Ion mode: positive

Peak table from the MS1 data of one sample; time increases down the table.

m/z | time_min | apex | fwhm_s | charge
966.975 | 0.94 | 1.0e2 | 3 | -
504.179 | 0.94 | 9.9e1 | 3 | -
900.057 | 0.94 | 8.0e1 | 3 | -
146.069 | 0.94 | 7.1e1 | 3 | -
857.078 | 0.94 | 7.0e1 | 4 | -
115.043 | 0.94 | 6.4e1 | 5 | -
1199.184 | 0.94 | 5.2e1 | 3 | -
189.048 | 0.94 | 5.1e1 | 8 | -
348.076 | 0.94 | 4.8e1 | 2 | -
1026.013 | 0.94 | 4.7e1 | 2 | -
118.036 | 0.95 | 7.0e1 | 3 | -
837.118 | 0.95 | 6.8e1 | 3 | -
337.096 | 0.95 | 6.1e1 | 3 | -
499.960 | 0.96 | 1.1e2 | 3 | -
491.980 | 0.96 | 9.9e1 | 6 | -
517.001 | 0.96 | 9.7e1 | 5 | -
118.091 | 0.99 | 1.2e2 | 4 | -
460.207 | 0.99 | 6.4e1 | 2 | -
495.014 | 1.01 | 5.8e1 | 9 | -
264.024 | 1.01 | 4.5e1 | 4 | -
230.997 | 1.04 | 8.4e1 | 12 | -
157.019 | 1.05 | 4.6e1 | 14 | -
189.043 | 1.05 | 4.1e1 | 11 | -
491.973 | 1.09 | 4.2e1 | 6 | -
396.051 | 1.10 | 4.3e1 | 7 | -
128.958 | 1.16 | 4.5e1 | 24 | -
124.043 | 1.22 | 5.3e1 | 4 | -
344.090 | 1.28 | 1.7e2 | 3 | -
382.046 | 1.28 | 1.6e2 | 2 | 1
477.965 | 1.28 | 1.2e2 | 4 | -
118.037 | 1.28 | 4.9e1 | 3 | -
397.004 | 1.29 | 9.3e1 | 3 | -
115.044 | 1.30 | 5.1e1 | 4 | -
277.037 | 1.31 | 1.6e2 | 10 | -
277.040 | 1.32 | 1.4e2 | 6 | -
169.043 | 1.34 | 7.1e1 | 5 | -
133.038 | 1.43 | 5.7e1 | 6 | -
150.064 | 1.44 | 8.5e1 | 7 | 1
615.178 | 1.45 | 6.8e1 | 6 | -
308.528 | 1.45 | 6.6e1 | 5 | -
